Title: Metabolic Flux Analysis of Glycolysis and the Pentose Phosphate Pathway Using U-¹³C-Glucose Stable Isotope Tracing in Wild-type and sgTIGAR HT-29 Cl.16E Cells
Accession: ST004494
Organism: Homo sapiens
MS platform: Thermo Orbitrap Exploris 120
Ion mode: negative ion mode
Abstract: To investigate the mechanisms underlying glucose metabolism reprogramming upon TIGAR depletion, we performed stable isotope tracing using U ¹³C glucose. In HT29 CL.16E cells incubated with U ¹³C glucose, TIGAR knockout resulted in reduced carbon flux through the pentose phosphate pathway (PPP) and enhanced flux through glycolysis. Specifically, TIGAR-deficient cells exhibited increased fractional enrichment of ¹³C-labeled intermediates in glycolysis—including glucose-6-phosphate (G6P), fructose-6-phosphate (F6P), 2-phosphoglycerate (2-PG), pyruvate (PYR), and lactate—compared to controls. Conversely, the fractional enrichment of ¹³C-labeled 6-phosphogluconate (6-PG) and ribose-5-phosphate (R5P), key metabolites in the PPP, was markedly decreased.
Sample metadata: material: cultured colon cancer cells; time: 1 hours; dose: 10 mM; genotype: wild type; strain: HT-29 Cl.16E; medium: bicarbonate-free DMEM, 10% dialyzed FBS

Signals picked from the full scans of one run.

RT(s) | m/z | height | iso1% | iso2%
352 | 178.8843 | 4.0e5 | - | -
352 | 134.0472 | 3.7e5 | - | -
352 | 660.9827 | 3.5e5 | - | -
352 | 563.0052 | 3.2e5 | - | -
352 | 300.8662 | 2.5e5 | - | -
352 | 203.0230 | 2.4e5 | - | -
352 | 194.9465 | 1.1e6 | - | -
352 | 113.0155 | 3.1e5 | - | -
352 | 427.9642 | 2.8e5 | - | -
352 | 449.9462 | 2.5e5 | - | -
352 | 175.0248 | 2.1e5 | - | -
352 | 780.9416 | 2.0e5 | - | -
352 | 758.9594 | 2.0e5 | - | -
352 | 173.0091 | 4.9e5 | - | -
352 | 296.8948 | 3.0e5 | - | -
352 | 569.9050 | 1.9e5 | - | -
352 | 197.0398 | 7.7e5 | - | -
352 | 195.0331 | 7.2e5 | - | -
352 | 318.8768 | 5.6e5 | - | -
352 | 115.0222 | 3.7e5 | - | -
352 | 547.9230 | 2.8e5 | - | -
353 | 219.0623 | 2.8e5 | - | -
353 | 165.0193 | 2.6e5 | - | -
353 | 434.8642 | 2.0e5 | - | -
353 | 314.9054 | 1.9e5 | - | -
353 | 467.0912 | 6.5e5 | 17 | 17
353 | 576.8051 | 2.9e5 | - | -
354 | 196.0365 | 1.0e6 | - | -
354 | 197.0398 | 6.2e5 | - | -
354 | 149.0092 | 4.3e5 | - | -
354 | 336.8874 | 4.3e5 | - | -
354 | 331.9478 | 3.0e5 | 14 | -
354 | 445.0531 | 2.2e5 | - | -
354 | 216.9285 | 4.4e5 | - | -
354 | 456.8462 | 4.2e5 | - | -
354 | 238.9104 | 2.2e5 | - | -
354 | 203.0674 | 2.1e5 | - | -
354 | 165.0193 | 4.7e5 | 10 | -
354 | 121.0295 | 3.3e5 | - | -
355 | 154.9656 | 4.4e5 | - | -
355 | 112.0517 | 1.2e6 | - | -
355 | 130.0227 | 5.4e5 | - | -
355 | 116.9286 | 4.1e5 | - | -
355 | 175.0158 | 2.3e5 | - | -
355 | 136.0243 | 7.1e5 | - | -
356 | 265.0426 | 1.5e6 | - | -
356 | 260.8924 | 3.1e5 | - | -
356 | 365.5200 | 2.5e5 | 24 | -
356 | 134.0472 | 4.3e5 | - | -
356 | 131.0261 | 4.2e5 | - | -
356 | 732.0475 | 2.3e5 | 20 | -
357 | 112.0122 | 8.4e5 | - | -
357 | 296.0565 | 4.0e5 | - | -
357 | 173.0092 | 1.8e6 | 9 | -
357 | 175.0159 | 1.6e6 | 7 | 15
357 | 88.0396 | 2.5e5 | - | -
357 | 200.9546 | 2.2e5 | - | -
357 | 282.9577 | 5.0e5 | - | -
358 | 116.9286 | 4.7e5 | - | -
358 | 342.8954 | 2.3e5 | - | -
358 | 194.9058 | 6.6e5 | - | -
358 | 134.8947 | 4.1e5 | - | -
358 | 146.9660 | 3.3e5 | - | -
358 | 168.0431 | 3.7e5 | - | -
358 | 362.0507 | 2.8e5 | 15 | -
358 | 364.9607 | 2.6e5 | - | -
359 | 201.0255 | 1.9e6 | - | -
359 | 129.0194 | 8.6e5 | - | -
359 | 197.0398 | 3.9e5 | - | -
359 | 195.0331 | 3.9e5 | - | -
359 | 467.0912 | 2.0e5 | - | -
359 | 141.0170 | 2.0e6 | - | -
359 | 132.0303 | 5.0e5 | - | -
359 | 583.0608 | 3.0e5 | - | -
360 | 130.0874 | 3.3e5 | - | -
360 | 178.9727 | 3.1e5 | - | -
360 | 766.1271 | 1.9e5 | 23 | -
360 | 744.1449 | 1.9e5 | - | -
360 | 387.1174 | 7.1e5 | 14 | -
360 | 190.0549 | 4.7e5 | - | -
360 | 289.0330 | 2.6e5 | - | -
360 | 149.0092 | 1.9e5 | - | -
360 | 136.0243 | 1.4e6 | - | -
360 | 89.0244 | 1.3e6 | - | -
360 | 145.0619 | 1.1e6 | - | -
360 | 239.0166 | 7.4e5 | 8 | 12
360 | 120.0125 | 4.4e5 | - | -
360 | 690.2165 | 2.4e5 | - | -
360 | 147.0299 | 2.2e5 | - | -
360 | 146.0459 | 2.2e5 | - | -
360 | 73.0407 | 2.1e5 | - | -
360 | 630.1939 | 1.1e6 | 18 | 4
360 | 196.0365 | 8.5e5 | - | -
360 | 728.1711 | 3.6e5 | - | -
360 | 219.5625 | 1.9e5 | - | -
361 | 74.0248 | 1.6e6 | 3 | -
361 | 145.0619 | 1.3e6 | 7 | -
361 | 88.0404 | 5.9e5 | 7 | -
361 | 116.0255 | 4.1e5 | - | -
361 | 408.0117 | 4.0e5 | - | -
